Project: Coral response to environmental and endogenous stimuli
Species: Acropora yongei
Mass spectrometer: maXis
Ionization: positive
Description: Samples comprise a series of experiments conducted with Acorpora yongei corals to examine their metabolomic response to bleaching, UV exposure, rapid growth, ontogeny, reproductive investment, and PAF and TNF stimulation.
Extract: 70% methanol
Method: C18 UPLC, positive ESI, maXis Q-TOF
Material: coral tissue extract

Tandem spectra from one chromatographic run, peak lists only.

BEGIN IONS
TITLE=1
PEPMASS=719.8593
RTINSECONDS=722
158.963 236
174.965 227
209.072 186
216.921 271
226.952 999
242.933 338
243.946 186
294.936 154
295.941 195
310.924 184
315.222 154
349.177 160
349.281 149
358.242 169
362.929 449
380.962 157
389.952 178
430.901 166
431.915 230
464.268 186
489.203 151
672.784 172
END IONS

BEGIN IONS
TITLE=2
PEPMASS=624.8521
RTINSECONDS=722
146.999 135
158.962 332
187.031 97
200.953 421
216.920 437
217.081 97
218.918 128
226.951 999
294.948 220
307.238 100
311.302 110
351.009 115
352.887 107
411.019 120
442.342 125
457.249 115
491.407 140
539.310 123
559.541 115
573.862 148
621.395 130
622.686 112
END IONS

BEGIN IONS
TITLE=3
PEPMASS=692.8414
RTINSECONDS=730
150.123 190
158.965 295
200.953 774
216.922 999
218.923 298
226.952 663
227.953 203
265.972 193
268.957 238
285.926 390
294.938 463
296.900 190
324.149 342
336.924 491
352.902 311
353.921 380
354.901 225
362.928 308
393.295 298
404.948 193
436.900 212
472.905 225
END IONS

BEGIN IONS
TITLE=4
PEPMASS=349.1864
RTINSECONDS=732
150.130 999
164.144 815
165.089 323
171.101 769
226.038 599
230.061 691
241.246 476
267.184 722
347.174 922
END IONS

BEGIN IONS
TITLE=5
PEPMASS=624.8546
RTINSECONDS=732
147.008 171
158.965 888
200.953 357
200.986 143
210.886 148
216.922 836
217.946 280
218.919 337
226.949 999
228.956 194
249.934 146
254.041 143
261.109 166
268.933 154
295.149 168
297.136 143
336.925 208
352.890 374
397.164 151
398.915 160
438.173 166
469.340 183
END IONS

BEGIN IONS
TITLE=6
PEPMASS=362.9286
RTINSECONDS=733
90.976 351
90.993 361
109.063 277
121.098 237
149.118 223
151.115 411
158.964 999
161.137 262
212.058 257
226.951 544
230.059 282
231.066 218
232.056 237
240.055 262
242.060 232
265.178 232
275.204 228
305.173 356
313.257 262
361.061 272
361.148 322
361.200 223
END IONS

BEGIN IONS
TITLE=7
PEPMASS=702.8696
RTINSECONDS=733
132.988 56
158.962 209
175.954 53
201.954 53
226.951 999
226.992 48
227.012 83
227.956 101
294.938 218
342.268 49
362.929 349
377.945 49
378.922 66
428.921 56
430.918 135
435.903 56
437.879 55
439.150 56
446.886 48
599.427 55
700.473 62
700.789 58
END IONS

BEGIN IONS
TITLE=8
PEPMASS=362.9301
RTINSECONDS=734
90.975 441
91.975 235
123.042 352
149.093 294
150.125 360
158.095 433
158.963 999
179.141 316
189.006 242
226.950 389
229.010 264
230.058 602
231.093 286
232.050 367
233.067 242
240.055 514
242.054 345
272.874 198
289.221 338
291.119 389
305.211 250
346.207 213
END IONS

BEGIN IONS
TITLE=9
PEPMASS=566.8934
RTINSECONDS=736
140.958 42
158.965 546
159.970 45
161.085 42
165.090 54
169.038 42
226.951 999
227.956 83
250.887 47
294.864 49
294.941 116
295.093 62
295.944 49
298.910 48
301.199 73
327.131 65
343.227 42
431.262 42
443.293 47
489.314 50
511.582 39
564.547 43
END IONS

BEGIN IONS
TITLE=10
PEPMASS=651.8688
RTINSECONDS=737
140.967 171
158.964 276
200.956 293
226.952 999
242.924 267
243.944 581
252.272 186
264.268 128
264.932 186
276.937 183
294.942 168
311.147 145
320.869 154
336.935 296
352.906 151
362.928 168
378.913 317
422.885 148
447.051 125
451.201 168
481.103 125
488.883 131
END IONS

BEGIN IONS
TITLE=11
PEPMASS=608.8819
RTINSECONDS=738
107.963 96
150.131 128
158.966 96
200.952 993
216.921 96
226.955 94
249.158 111
268.943 196
270.980 126
336.931 999
337.925 154
339.250 135
362.929 94
380.276 109
393.309 98
404.919 446
407.943 100
449.361 115
472.897 194
545.319 120
571.545 115
606.903 109
END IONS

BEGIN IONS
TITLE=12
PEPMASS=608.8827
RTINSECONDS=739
129.988 62
135.003 59
151.132 79
158.965 67
195.177 59
197.967 62
200.952 999
201.963 64
210.884 88
226.954 100
249.173 112
265.957 179
302.216 73
335.863 69
336.923 170
362.925 85
390.024 64
391.913 58
406.212 62
437.235 88
478.340 88
607.348 92
END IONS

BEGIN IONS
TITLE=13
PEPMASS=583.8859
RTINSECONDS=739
107.963 110
132.986 98
150.126 148
158.964 646
175.958 159
176.956 122
226.952 999
242.919 96
243.957 139
277.146 130
311.215 151
336.935 122
358.947 142
377.146 127
451.312 98
462.881 113
469.916 171
474.492 145
509.294 107
530.846 98
580.466 119
581.272 116
END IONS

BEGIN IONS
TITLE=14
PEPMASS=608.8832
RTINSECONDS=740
129.988 52
133.980 68
135.009 81
158.970 51
181.084 50
197.979 51
200.952 999
201.952 71
203.029 60
218.139 64
226.951 79
233.074 51
243.942 56
251.133 60
265.962 61
268.939 53
271.071 54
276.124 54
294.934 67
336.927 143
341.166 51
363.187 51
END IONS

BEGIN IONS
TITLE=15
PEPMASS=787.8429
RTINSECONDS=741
90.978 129
158.965 250
200.958 135
226.952 999
243.941 144
256.960 121
280.196 154
294.951 121
310.931 146
311.932 296
320.114 131
336.934 125
362.927 339
378.921 285
379.918 181
380.946 125
430.918 156
446.909 277
472.900 171
472.937 133
514.891 225
697.840 129
END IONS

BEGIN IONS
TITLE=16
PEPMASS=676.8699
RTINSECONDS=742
200.953 797
226.951 543
265.968 206
268.945 161
294.943 238
336.932 999
337.933 157
362.929 206
393.290 209
401.227 218
404.919 784
405.929 157
436.878 167
470.327 167
470.962 151
472.900 469
495.817 151
540.885 280
608.888 260
609.003 215
630.810 180
646.096 154
END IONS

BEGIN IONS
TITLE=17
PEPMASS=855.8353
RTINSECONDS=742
90.976 165
158.971 243
226.952 999
228.963 158
243.944 163
294.942 193
311.932 188
337.120 128
343.276 155
362.923 245
422.894 130
430.912 326
447.913 458
462.415 180
472.896 208
498.896 193
515.878 133
559.012 128
577.303 153
587.957 143
594.951 138
702.844 130
END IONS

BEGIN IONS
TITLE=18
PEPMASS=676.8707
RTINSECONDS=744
138.123 172
200.955 679
201.955 172
226.949 436
232.900 271
242.925 151
267.986 209
294.936 203
336.928 759
375.891 158
389.246 230
394.288 148
400.325 148
404.919 999
406.980 182
469.936 155
472.901 542
474.945 151
540.897 316
542.909 199
543.442 168
651.867 251
END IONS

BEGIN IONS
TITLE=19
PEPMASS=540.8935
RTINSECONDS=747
129.990 70
135.002 220
158.961 97
159.963 74
200.949 999
202.995 54
205.047 66
226.949 167
227.959 70
270.979 138
282.262 82
298.921 58
325.021 70
336.917 92
341.198 60
383.234 59
429.363 57
473.325 69
508.556 57
536.575 55
537.302 62
538.575 100
END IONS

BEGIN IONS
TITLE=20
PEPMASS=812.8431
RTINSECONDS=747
117.095 134
134.093 182
135.100 172
150.125 999
151.128 308
158.963 146
200.947 141
216.924 131
226.946 460
311.011 154
336.930 141
404.910 136
421.899 131
430.918 170
472.890 437
537.911 128
540.884 334
542.946 167
584.913 134
608.867 257
643.182 131
676.855 319
END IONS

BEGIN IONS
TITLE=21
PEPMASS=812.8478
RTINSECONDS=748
150.126 999
150.147 154
151.129 108
158.971 124
200.951 120
226.950 384
268.948 108
336.914 208
336.923 136
395.937 128
401.939 112
404.918 178
425.228 106
447.897 102
472.895 284
498.893 108
505.867 110
540.885 134
608.868 148
610.907 112
676.852 104
762.815 104
END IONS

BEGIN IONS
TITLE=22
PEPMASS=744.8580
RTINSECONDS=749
158.958 164
200.950 981
201.959 182
226.951 309
242.933 200
265.959 200
266.945 160
268.926 166
268.962 151
270.975 166
279.195 148
336.922 999
336.976 170
337.930 154
338.920 188
339.004 173
372.189 151
386.225 154
404.908 375
430.925 191
498.923 173
539.312 176
END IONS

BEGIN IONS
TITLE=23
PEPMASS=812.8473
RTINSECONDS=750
135.110 116
150.127 999
151.130 238
270.973 154
336.925 111
349.186 86
364.941 105
404.916 302
411.876 91
430.918 177
442.858 93
470.905 98
472.896 150
472.935 118
498.914 93
540.887 372
541.885 89
566.896 86
605.878 86
608.868 209
609.881 89
810.770 84
END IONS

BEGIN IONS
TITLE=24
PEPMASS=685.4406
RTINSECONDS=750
150.128 554
158.964 236
193.082 266
216.928 218
218.916 192
226.949 541
230.923 310
257.073 249
294.943 288
301.898 201
336.934 275
378.915 249
397.136 244
412.850 222
414.939 209
422.849 244
434.904 192
472.902 227
608.894 192
618.839 196
619.503 192
685.434 999
END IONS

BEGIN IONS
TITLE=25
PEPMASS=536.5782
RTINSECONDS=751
129.983 103
134.999 106
158.964 238
159.970 113
177.979 125
197.976 280
198.956 115
200.949 113
217.125 135
226.946 106
237.122 93
284.290 88
341.160 88
381.809 162
410.776 93
433.011 93
476.308 115
477.338 118
487.325 108
495.261 98
533.360 98
536.576 999
END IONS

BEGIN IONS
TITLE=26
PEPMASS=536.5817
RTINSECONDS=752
129.988 79
130.006 112
197.922 84
198.912 67
200.948 63
221.970 97
239.101 72
275.119 76
284.295 125
293.175 72
297.134 87
300.899 72
308.154 76
332.117 64
381.814 58
406.790 74
433.294 97
520.565 95
521.592 71
533.371 67
534.364 61
536.578 999
END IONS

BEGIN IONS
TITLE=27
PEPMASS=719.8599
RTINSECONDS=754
106.949 173
158.971 178
174.954 139
200.954 156
226.950 999
243.944 351
255.919 178
258.914 150
265.964 246
294.938 272
310.923 232
312.964 170
353.188 147
362.921 246
364.863 153
368.888 181
379.909 161
382.041 141
447.901 164
470.315 153
607.428 147
716.959 181
END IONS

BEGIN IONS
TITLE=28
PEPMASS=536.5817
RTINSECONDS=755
129.994 78
135.006 64
150.128 67
158.966 137
177.067 68
200.950 184
201.087 83
226.949 68
245.984 55
261.146 80
265.976 57
329.203 81
330.852 71
336.326 61
336.812 78
402.310 71
404.280 55
425.795 60
471.232 54
492.263 54
509.841 73
536.576 999
END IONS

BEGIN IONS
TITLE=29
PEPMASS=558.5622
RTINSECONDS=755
137.063 129
158.964 364
164.941 131
200.951 433
216.923 549
217.042 109
217.948 122
218.915 114
226.952 478
228.953 107
232.897 118
284.905 120
294.946 107
296.328 111
325.179 126
358.219 126
393.286 101
425.147 165
489.248 107
502.275 101
526.813 124
558.559 999
END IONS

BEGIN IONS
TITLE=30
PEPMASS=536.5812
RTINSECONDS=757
107.965 97
129.988 71
135.004 60
151.074 85
176.071 65
230.919 49
247.210 80
253.786 67
265.961 72
267.072 71
267.299 48
281.300 71
284.284 60
290.795 61
347.184 72
354.996 77
423.320 61
434.904 72
446.325 73
467.784 85
534.388 89
536.578 999
END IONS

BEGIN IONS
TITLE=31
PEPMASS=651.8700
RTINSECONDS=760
90.975 177
107.969 235
158.963 276
159.964 209
216.922 222
226.950 999
227.954 296
243.942 324
264.266 177
272.173 209
281.137 173
294.948 270
311.916 145
343.069 218
365.919 170
378.934 180
381.262 161
436.299 164
453.165 157
472.891 157
482.847 161
612.394 164
END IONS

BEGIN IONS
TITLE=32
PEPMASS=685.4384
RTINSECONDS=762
150.129 999
190.930 158
200.947 409
226.951 611
227.958 143
230.930 206
243.943 260
265.042 134
284.939 170
294.925 134
325.064 158
343.127 212
347.183 176
385.265 212
396.175 191
421.924 257
512.852 140
536.846 146
555.266 164
570.593 167
619.559 152
683.424 149
END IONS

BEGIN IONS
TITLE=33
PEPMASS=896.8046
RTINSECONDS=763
158.968 189
173.985 143
226.949 999
352.901 136
373.168 133
420.886 140
422.914 189
430.915 239
488.864 171
548.818 149
556.858 174
557.865 140
566.890 140
605.897 155
608.869 158
625.832 149
626.845 143
680.971 158
684.804 168
770.848 140
829.720 174
830.729 161
END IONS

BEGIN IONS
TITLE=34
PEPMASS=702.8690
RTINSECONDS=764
123.117 67
158.964 215
160.970 63
200.957 62
216.924 58
226.951 999
227.966 58
243.946 55
294.938 160
295.937 55
296.944 49
297.109 59
326.888 60
359.142 61
361.847 54
362.921 247
363.936 53
375.180 50
413.264 52
430.907 307
498.898 70
701.347 53
END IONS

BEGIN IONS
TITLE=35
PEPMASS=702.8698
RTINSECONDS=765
90.984 43
158.963 147
161.019 43
226.952 999
227.953 108
294.938 329
296.122 48
334.926 44
362.926 178
363.936 93
364.931 39
400.962 47
401.205 47
430.916 181
431.948 43
434.886 39
491.914 43
498.309 39
566.899 39
577.936 46
696.823 45
700.611 89
END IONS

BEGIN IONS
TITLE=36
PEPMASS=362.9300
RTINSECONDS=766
90.979 185
109.103 161
123.077 268
131.008 135
134.108 174
135.115 229
136.119 140
137.095 140
149.133 148
158.965 999
179.145 258
180.144 112
212.060 180
230.060 364
231.084 167
233.059 120
240.057 114
275.174 161
285.248 117
289.221 148
323.101 140
326.185 114
END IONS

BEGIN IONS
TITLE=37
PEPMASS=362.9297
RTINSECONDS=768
91.982 181
93.072 166
109.063 147
123.084 200
137.090 141
150.132 163
158.965 999
159.117 151
170.986 169
176.976 132
179.146 132
195.140 212
226.960 132
230.060 292
232.058 280
237.112 178
242.055 147
301.225 151
307.226 147
317.238 147
346.214 190
361.267 175
END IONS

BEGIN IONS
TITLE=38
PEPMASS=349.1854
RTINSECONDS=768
216.046 100
218.049 43
237.137 117
240.057 119
263.194 96
294.134 48
306.195 78
349.183 999
END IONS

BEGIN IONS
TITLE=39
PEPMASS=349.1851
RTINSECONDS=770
149.110 100
150.127 166
164.147 109
175.033 169
189.107 155
219.043 129
223.097 129
230.056 106
235.100 141
349.182 999
END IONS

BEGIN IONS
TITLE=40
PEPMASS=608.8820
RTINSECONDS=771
123.042 97
129.994 120
153.132 95
158.959 107
174.957 107
200.951 999
226.950 428
229.007 90
243.939 86
263.152 101
268.960 101
268.995 103
270.984 149
336.923 86
379.141 92
384.102 94
445.368 95
452.828 130
539.175 86
576.366 115
604.895 88
606.381 97
END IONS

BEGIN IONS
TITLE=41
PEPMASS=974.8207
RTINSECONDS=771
158.966 309
176.984 149
226.949 999
270.987 154
294.937 250
296.999 146
311.940 152
362.925 275
430.913 789
431.917 239
486.003 180
494.976 177
498.898 370
566.891 452
598.291 146
634.876 396
702.858 311
703.857 143
770.824 149
818.753 143
837.774 163
881.829 157
END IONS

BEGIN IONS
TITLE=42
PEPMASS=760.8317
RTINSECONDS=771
159.969 189
216.921 269
226.950 999
294.936 282
336.928 166
352.889 365
353.937 192
354.895 163
420.888 166
421.914 336
423.870 215
488.876 186
498.896 397
521.894 166
532.077 179
556.864 429
558.551 195
608.888 250
625.921 179
658.805 221
691.138 195
691.410 166
END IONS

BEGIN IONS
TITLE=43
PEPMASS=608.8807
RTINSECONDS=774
113.057 88
133.979 111
158.963 111
197.978 96
198.965 107
198.984 88
200.953 999
201.957 92
221.967 100
226.949 253
243.946 88
256.956 130
265.967 100
266.963 128
268.960 195
270.979 105
336.924 205
365.020 113
404.922 98
406.211 88
564.301 115
565.242 96
END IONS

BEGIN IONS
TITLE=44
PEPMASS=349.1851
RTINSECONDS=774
164.140 55
217.108 164
230.054 104
232.062 113
347.194 111
347.260 69
349.182 999
END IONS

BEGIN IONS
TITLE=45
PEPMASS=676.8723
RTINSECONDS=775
135.000 90
139.046 90
158.964 90
200.953 999
218.947 89
226.951 575
268.941 147
269.970 106
283.044 94
294.946 92
336.930 295
352.896 90
378.916 89
379.941 102
404.917 111
412.258 102
432.933 162
447.897 95
479.271 95
492.863 85
540.901 123
582.874 124
END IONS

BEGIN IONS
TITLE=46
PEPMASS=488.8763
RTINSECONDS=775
90.972 173
123.042 160
147.004 184
151.129 139
158.963 999
200.945 197
201.008 156
216.934 139
218.109 204
218.921 170
219.056 136
326.166 153
349.124 184
350.986 136
407.287 180
418.341 173
440.335 133
486.302 194
486.389 150
487.338 197
487.346 177
487.362 309
END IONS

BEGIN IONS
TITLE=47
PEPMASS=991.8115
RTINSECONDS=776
135.020 191
150.126 197
158.964 158
216.926 191
226.950 999
294.931 260
311.923 161
362.931 214
406.331 168
430.908 230
447.893 296
448.971 191
514.891 437
515.896 220
582.885 286
585.876 155
651.864 204
652.894 256
676.925 161
718.893 184
720.906 164
802.838 177
END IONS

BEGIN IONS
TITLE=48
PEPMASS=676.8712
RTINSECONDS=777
107.965 154
135.004 161
158.964 199
195.035 218
200.950 562
226.948 472
242.922 157
270.971 161
294.943 186
336.929 999
337.935 167
401.938 190
404.910 617
438.203 161
471.167 173
472.902 447
503.434 157
540.877 270
588.828 157
607.327 161
634.868 173
674.736 186
END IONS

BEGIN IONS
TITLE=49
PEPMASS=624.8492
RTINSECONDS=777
158.961 362
200.954 271
216.924 362
226.953 999
252.111 181
264.931 154
285.930 181
294.946 342
296.941 158
338.197 154
347.253 218
352.907 355
353.915 184
354.896 184
362.930 278
387.225 158
421.901 201
422.885 292
430.910 191
463.350 168
540.887 154
560.393 168
END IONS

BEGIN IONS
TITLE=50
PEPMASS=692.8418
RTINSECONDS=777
122.037 194
129.985 162
158.965 197
200.950 320
216.920 873
218.920 207
226.950 999
284.905 298
294.940 317
298.914 204
311.298 197
319.142 168
336.924 184
337.228 158
352.902 239
354.151 181
366.896 327
420.175 184
444.911 162
546.837 184
690.623 265
690.658 175
END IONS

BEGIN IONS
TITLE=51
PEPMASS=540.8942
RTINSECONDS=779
90.970 104
132.988 91
134.996 108
158.966 128
179.069 74
197.978 81
200.953 999
201.954 81
226.951 121
230.921 85
238.949 100
249.212 77
305.114 104
327.177 87
336.935 213
381.183 115
396.233 79
414.260 87
465.318 147
537.601 83
538.594 83
539.310 96
END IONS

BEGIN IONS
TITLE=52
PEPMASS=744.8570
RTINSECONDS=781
158.964 209
198.986 101
200.952 999
226.950 149
244.919 95
265.960 105
268.947 176
290.914 112
294.935 99
301.138 108
310.919 99
315.139 101
336.925 809
362.932 168
404.914 159
430.906 213
472.893 178
475.065 108
498.897 163
515.864 99
540.883 170
582.883 114
END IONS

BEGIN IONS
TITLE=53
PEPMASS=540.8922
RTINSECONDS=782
129.984 104
135.004 131
158.963 195
173.074 78
200.951 999
201.952 81
218.922 95
221.966 136
226.949 238
252.878 83
265.961 115
268.939 131
295.145 104
298.908 89
330.043 76
333.145 134
339.159 93
390.367 78
393.163 106
425.230 98
473.149 91
538.384 83
END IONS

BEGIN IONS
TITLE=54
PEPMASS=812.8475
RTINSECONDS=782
106.949 183
136.134 213
150.128 999
151.133 504
158.961 177
200.948 164
226.952 554
227.950 206
336.925 308
344.889 187
348.235 177
362.920 177
370.897 223
378.307 187
430.915 301
498.910 197
540.882 462
566.911 272
608.870 285
650.886 213
746.853 177
787.860 164
END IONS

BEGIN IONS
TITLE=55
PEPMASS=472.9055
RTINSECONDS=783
130.994 226
135.008 250
158.956 221
179.103 255
184.975 245
200.951 999
201.954 298
202.061 187
206.087 183
222.186 187
226.942 259
227.023 154
269.073 202
271.121 207
320.956 307
338.935 183
339.166 168
345.145 255
350.929 192
373.308 115
407.249 183
429.299 216
END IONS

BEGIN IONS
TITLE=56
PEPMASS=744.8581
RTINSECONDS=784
158.961 467
226.951 448
243.939 210
286.970 169
336.922 999
337.932 216
362.923 379
364.942 157
404.916 523
405.091 141
447.907 163
469.909 141
472.903 473
473.902 153
498.886 157
540.884 335
541.879 166
608.873 429
634.868 169
677.455 175
702.846 200
724.774 163
END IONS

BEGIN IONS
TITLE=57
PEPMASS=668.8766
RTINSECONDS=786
151.002 142
158.959 237
160.973 133
200.954 115
207.992 129
216.922 135
226.951 999
227.955 287
234.168 117
243.919 123
294.947 150
326.906 166
328.889 115
362.925 392
368.882 119
394.888 411
430.914 328
462.870 200
498.902 190
546.840 113
599.374 113
634.887 196
END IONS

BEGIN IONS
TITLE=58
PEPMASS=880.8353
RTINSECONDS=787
158.968 280
200.953 314
226.952 999
270.978 204
310.934 222
336.930 765
362.923 293
404.917 450
430.915 447
447.919 237
472.905 823
475.029 173
540.894 426
577.870 176
608.884 506
646.823 185
658.808 185
676.843 207
678.108 179
719.832 188
770.884 191
833.826 182
END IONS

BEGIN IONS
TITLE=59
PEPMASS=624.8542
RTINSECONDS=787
134.998 180
158.962 424
159.968 117
191.927 125
200.951 551
202.953 127
216.922 740
218.924 187
226.953 999
243.941 266
250.103 127
282.901 125
284.909 139
294.944 204
311.288 137
336.929 158
339.917 168
404.916 251
414.853 132
420.894 132
437.226 125
623.144 134
END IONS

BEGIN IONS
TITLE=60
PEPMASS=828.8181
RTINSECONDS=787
158.969 256
200.952 142
216.924 206
226.953 999
271.146 152
286.986 181
294.942 284
336.931 134
337.938 248
352.897 539
352.979 137
353.905 168
354.920 150
362.925 186
404.915 279
420.885 821
420.925 145
430.918 441
540.898 214
556.850 343
610.791 175
614.818 155
END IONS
